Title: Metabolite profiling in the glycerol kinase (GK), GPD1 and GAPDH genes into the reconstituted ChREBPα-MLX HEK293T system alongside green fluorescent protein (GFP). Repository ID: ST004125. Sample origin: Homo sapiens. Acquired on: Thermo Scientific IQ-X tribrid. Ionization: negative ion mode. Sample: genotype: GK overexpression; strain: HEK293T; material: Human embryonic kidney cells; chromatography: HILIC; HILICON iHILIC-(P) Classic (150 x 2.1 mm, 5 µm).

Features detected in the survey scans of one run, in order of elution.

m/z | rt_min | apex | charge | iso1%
387.045 | 7.81 | 3.1e4 | - | -
196.023 | 7.81 | 2.8e4 | - | -
70.030 | 7.81 | 2.4e4 | - | -
154.012 | 7.81 | 2.3e4 | - | -
100.986 | 7.81 | 2.2e4 | - | -
448.168 | 7.81 | 2.1e4 | - | -
174.649 | 7.81 | 1.9e4 | - | -
149.035 | 7.81 | 1.7e4 | - | -
84.009 | 7.81 | 1.7e4 | - | -
519.080 | 7.81 | 1.5e4 | - | -
196.072 | 7.81 | 1.5e4 | - | -
715.101 | 7.81 | 1.4e4 | - | -
164.011 | 7.81 | 1.4e4 | - | -
329.060 | 7.81 | 1.3e4 | - | -
329.030 | 7.81 | 1.3e4 | - | -
71.014 | 7.83 | 8.8e4 | - | -
175.038 | 7.83 | 7.9e4 | - | -
96.993 | 7.83 | 5.0e4 | - | -
72.009 | 7.83 | 3.1e4 | - | -
73.029 | 7.83 | 2.3e4 | - | -
84.045 | 7.83 | 2.2e4 | - | -
173.435 | 7.83 | 1.9e4 | - | -
116.900 | 7.83 | 1.8e4 | - | -
345.034 | 7.83 | 1.7e4 | - | -
169.986 | 7.83 | 1.6e4 | - | -
131.035 | 7.85 | 6.6e4 | 1 | 17
213.017 | 7.85 | 1.7e4 | - | -
272.054 | 7.88 | 2.0e5 | 1 | 8
160.061 | 7.88 | 1.7e5 | 1 | 7
468.129 | 7.88 | 1.1e5 | 1 | 21
102.020 | 7.88 | 1.1e5 | - | -
580.121 | 7.88 | 2.3e4 | - | -
321.130 | 7.91 | 1.7e5 | 1 | 13
243.098 | 7.91 | 5.0e4 | 1 | 11
173.009 | 7.91 | 4.9e4 | - | -
308.099 | 7.91 | 4.6e4 | 1 | 14
111.009 | 7.91 | 2.4e4 | - | -
249.985 | 7.93 | 9.4e4 | - | -
247.093 | 7.93 | 5.1e4 | - | -
144.066 | 7.93 | 3.9e4 | - | -
112.046 | 7.93 | 3.1e4 | - | -
162.041 | 7.93 | 3.0e4 | - | -
90.986 | 7.93 | 2.6e4 | - | -
144.030 | 7.93 | 2.4e4 | - | -
197.012 | 7.93 | 2.0e4 | - | -
163.007 | 7.93 | 1.8e4 | - | -
254.698 | 7.93 | 1.7e4 | 3 | 26
112.036 | 7.93 | 1.6e4 | - | -
218.067 | 7.93 | 1.5e4 | - | -
463.096 | 7.93 | 1.4e4 | - | -
766.107 | 7.96 | 1.9e5 | 1 | 27
177.040 | 7.96 | 7.0e4 | 1 | 6
146.028 | 7.96 | 6.3e4 | - | -
217.083 | 7.96 | 3.7e4 | - | -
157.014 | 7.96 | 3.3e4 | - | -
337.093 | 7.98 | 4.5e4 | - | -
437.960 | 7.98 | 3.6e4 | 1 | 16
450.172 | 7.98 | 2.8e4 | 1 | 22
474.083 | 7.98 | 1.4e4 | - | -
243.027 | 8.01 | 1.3e5 | 1 | 7
229.029 | 8.01 | 3.8e4 | - | -
257.091 | 8.01 | 3.3e4 | - | -
343.091 | 8.01 | 3.0e4 | - | -
134.925 | 8.01 | 1.9e4 | - | -
152.012 | 8.03 | 1.7e5 | 1 | 3
397.114 | 8.03 | 1.4e5 | 1 | 13
731.256 | 8.03 | 1.2e5 | 1 | 25
218.035 | 8.03 | 1.0e5 | 1 | 5
228.064 | 8.03 | 8.9e4 | - | -
242.080 | 8.03 | 8.3e4 | 1 | 7
233.078 | 8.03 | 8.0e4 | - | -
763.246 | 8.03 | 7.9e4 | 1 | 26
306.051 | 8.03 | 7.1e4 | - | -
445.091 | 8.03 | 6.8e4 | - | -
272.090 | 8.03 | 6.0e4 | 1 | 11
98.974 | 8.03 | 5.2e4 | - | -
591.196 | 8.03 | 4.1e4 | - | -
914.322 | 8.03 | 3.2e4 | - | -
612.170 | 8.03 | 2.9e4 | - | -
200.069 | 8.03 | 2.8e4 | - | -
140.012 | 8.03 | 2.8e4 | - | -
226.048 | 8.03 | 2.0e4 | - | -
288.084 | 8.03 | 2.0e4 | - | -
269.089 | 8.03 | 1.9e4 | - | -
123.993 | 8.03 | 1.9e4 | - | -
795.236 | 8.03 | 1.8e4 | - | -
365.124 | 8.03 | 1.7e4 | - | -
429.104 | 8.03 | 1.5e4 | - | -
580.180 | 8.03 | 1.4e4 | - | -
584.167 | 8.03 | 1.4e4 | - | -
489.117 | 8.03 | 1.4e4 | - | -
138.980 | 8.06 | 1.7e4 | - | -
229.059 | 8.06 | 1.6e4 | - | -
184.038 | 8.06 | 1.5e4 | - | -
386.062 | 8.08 | 1.4e5 | 1 | 7
307.114 | 8.08 | 1.4e5 | 1 | 12
720.204 | 8.08 | 1.1e5 | 1 | 21
537.138 | 8.08 | 8.3e4 | - | -
73.029 | 8.08 | 7.4e4 | - | -
300.049 | 8.08 | 6.1e4 | 1 | 8
